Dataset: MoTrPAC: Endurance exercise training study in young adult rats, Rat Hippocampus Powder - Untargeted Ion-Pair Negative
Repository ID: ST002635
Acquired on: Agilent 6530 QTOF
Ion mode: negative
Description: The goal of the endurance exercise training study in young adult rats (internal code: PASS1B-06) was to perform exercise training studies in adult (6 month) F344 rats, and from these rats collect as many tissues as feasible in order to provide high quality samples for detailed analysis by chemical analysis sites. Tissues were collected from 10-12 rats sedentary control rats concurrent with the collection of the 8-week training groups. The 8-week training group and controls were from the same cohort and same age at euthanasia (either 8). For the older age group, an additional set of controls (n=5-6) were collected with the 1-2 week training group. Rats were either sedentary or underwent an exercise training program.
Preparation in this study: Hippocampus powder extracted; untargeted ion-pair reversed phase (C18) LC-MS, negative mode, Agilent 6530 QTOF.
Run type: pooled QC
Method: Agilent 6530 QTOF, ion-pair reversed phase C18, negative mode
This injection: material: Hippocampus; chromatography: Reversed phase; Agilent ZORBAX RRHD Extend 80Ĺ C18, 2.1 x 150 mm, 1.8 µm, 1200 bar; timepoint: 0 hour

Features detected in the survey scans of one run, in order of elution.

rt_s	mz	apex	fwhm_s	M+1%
942	887.188	1.1e3	12	-
942	561.359	9.2e2	31	-
942	1124.211	8.9e2	24	-
942	689.247	8.0e2	11	-
942	783.145	7.3e2	8	-
943	933.691	2.9e3	4	78
943	953.043	1.7e3	23	-
943	533.395	1.1e3	11	-
943	949.869	1.0e3	10	-
943	798.451	1.0e3	5	-
943	621.341	9.5e2	16	-
943	604.532	9.4e2	5	-
943	1066.928	8.8e2	7	-
943	597.352	8.5e2	4	-
943	998.744	8.5e2	23	-
943	581.366	8.5e2	6	-
943	665.095	7.7e2	30	-
943	982.019	7.7e2	62	-
943	718.412	7.7e2	21	-
943	1165.926	7.3e2	20	-
944	716.449	2.6e3	6	54
944	681.489	2.0e3	5	-
944	1122.996	1.9e3	26	-
944	496.230	1.5e3	9	-
944	464.141	1.3e3	9	-
944	692.223	1.2e3	12	-
944	499.204	1.2e3	6	-
944	493.255	1.0e3	9	-
944	581.208	9.5e2	9	-
944	552.373	8.0e2	17	-
944	801.429	7.3e2	4	-
944	1039.022	7.2e2	16	-
945	887.577	1.2e3	10	57
945	495.305	1.1e3	9	-
945	655.469	1.0e3	5	-
945	596.351	8.1e2	15	-
945	1151.910	8.1e2	23	-
946	1011.243	1.8e3	9	-
946	760.588	1.7e3	8	39
946	852.611	1.6e3	6	-
946	494.328	1.6e3	8	-
946	884.601	1.5e3	10	51
946	628.322	1.2e3	9	-
946	366.219	9.9e2	8	-
946	580.116	9.6e2	15	-
946	806.613	8.6e2	16	-
946	906.011	7.9e2	18	-
947	540.367	2.5e3	10	-
947	547.473	2.5e3	7	47
947	805.438	1.6e3	7	-
947	1181.197	1.3e3	9	-
947	798.275	1.3e3	9	-
947	402.297	1.2e3	26	-
947	804.620	1.1e3	13	-
947	1053.204	9.9e2	9	-
947	995.972	8.1e2	28	-
947	713.293	7.9e2	10	-
948	1038.019	1.7e3	27	-
948	887.572	1.6e3	7	41
948	635.526	1.5e3	6	-
948	883.252	1.2e3	9	-
948	824.602	1.2e3	22	-
948	495.300	1.1e3	24	-
948	835.051	8.1e2	22	-
949	1083.726	7.9e2	26	-
950	352.211	2.2e3	7	-
950	544.342	1.2e3	16	-
950	349.236	1.0e3	9	-
950	410.160	1.0e3	17	-
950	450.297	9.7e2	10	-
950	1088.973	8.7e2	13	-
950	1040.034	7.9e2	12	-
951	656.474	1.7e3	22	46
951	948.868	1.2e3	17	-
951	651.079	1.0e3	37	-
951	701.399	8.4e2	6	-
951	654.454	8.2e2	9	-
951	637.061	7.7e2	16	-
952	569.358	2.9e3	10	49
952	494.299	2.8e3	81	-
952	401.899	2.5e3	17	-
952	868.064	1.8e3	15	56
952	491.319	1.5e3	11	-
952	610.376	9.4e2	4	-
952	492.323	9.4e2	8	-
952	496.306	8.6e2	25	-
952	750.072	8.4e2	36	-
952	469.033	8.2e2	9	-
952	920.032	8.2e2	7	-
952	805.625	8.2e2	19	-
952	783.084	7.5e2	9	-
952	736.055	7.5e2	38	-
952	1138.182	7.2e2	11	-
953	715.416	2.8e3	6	-
953	877.496	1.3e3	6	89
953	800.393	9.2e2	7	-
953	541.367	8.4e2	12	-
953	689.476	7.3e2	4	-
954	593.478	2.7e3	16	57
954	472.232	1.8e3	5	-
954	557.453	1.4e3	5	-
954	130.945	1.3e3	9	-
954	475.204	1.2e3	5	-
954	469.255	1.2e3	9	-
954	692.449	9.7e2	9	-
954	1039.233	8.8e2	21	-
954	729.590	8.5e2	17	-
954	712.444	8.2e2	8	-
954	433.330	8.2e2	8	-
954	755.441	7.8e2	10	-
954	399.324	7.7e2	21	-
954	811.999	7.3e2	11	-
955	486.876	2.5e3	10	-
955	566.381	1.8e3	12	38
955	633.486	1.8e3	6	-
955	627.365	9.4e2	6	-
955	472.004	8.9e2	12	-
955	828.790	8.4e2	12	-
956	389.307	2.5e3	10	40
956	1160.131	1.9e3	5	-
956	316.921	1.7e3	29	-
956	728.596	1.3e3	20	-
956	657.479	1.3e3	10	66
956	624.390	7.4e2	8	-
957	1075.151	2.3e3	5	33
957	283.266	1.7e3	7	-
957	552.354	1.6e3	5	-
957	562.357	1.5e3	10	38
957	647.291	1.0e3	7	-
957	574.333	1.0e3	8	-
957	1012.182	9.7e2	6	-
957	762.540	8.1e2	11	-
957	764.550	7.9e2	10	-
958	1173.629	2.0e3	5	56
958	523.328	1.5e3	6	-
958	1182.199	1.2e3	24	-
959	1088.652	2.5e3	5	51
959	746.384	1.7e3	8	49
959	620.323	1.4e3	4	-
959	499.365	1.2e3	6	-
959	834.531	1.2e3	10	61
959	668.630	1.2e3	13	-
959	750.361	1.1e3	12	62
959	831.363	9.9e2	9	-
959	848.554	9.7e2	8	-
959	1052.522	9.5e2	11	-
959	995.452	9.2e2	10	-
959	645.314	8.4e2	5	-
959	919.512	8.3e2	12	-
960	558.331	1.9e3	10	-
961	508.341	2.8e3	9	45
961	1190.718	1.6e3	7	67
961	919.313	1.0e3	11	-
961	595.539	1.0e3	8	-
961	502.246	1.0e3	7	-
961	704.414	9.7e2	6	-
961	148.970	8.6e2	6	-
961	597.442	7.3e2	7	-
962	143.991	2.6e3	5	-
962	586.222	2.0e3	8	-
962	1141.800	2.0e3	6	67
962	1027.581	1.8e3	7	51
962	779.465	1.6e3	7	-
962	630.388	1.6e3	5	-
962	594.472	1.4e3	6	-
962	758.534	1.2e3	6	-
962	750.565	1.2e3	7	45
962	355.265	1.1e3	6	-
962	293.248	1.1e3	7	-
962	668.223	1.0e3	9	-
962	595.140	9.6e2	5	-
962	1092.245	7.7e2	12	-
962	633.488	7.5e2	6	-
962	702.642	7.2e2	4	-
963	1030.556	2.9e3	7	45
963	1181.198	2.8e3	19	-
963	782.439	2.3e3	6	-
963	549.344	1.7e3	8	-
963	834.336	1.6e3	12	-
963	1115.531	1.4e3	7	-
963	665.474	1.3e3	7	-
963	975.684	1.2e3	5	76
963	587.522	1.1e3	6	-
963	867.417	1.1e3	6	-
963	1007.266	1.0e3	12	-
963	596.437	9.8e2	5	-
963	594.394	9.7e2	5	-
963	674.172	9.7e2	8	-
963	1112.558	9.2e2	6	-
963	668.439	9.1e2	5	-
963	788.388	7.7e2	4	-
963	870.392	7.4e2	7	-
964	589.195	2.3e3	9	-
964	842.290	2.3e3	13	-
964	785.414	1.8e3	6	-
964	923.863	1.6e3	8	82
964	510.166	1.5e3	8	-
964	978.656	1.5e3	5	75
964	789.679	1.2e3	7	73
964	677.145	9.2e2	7	-
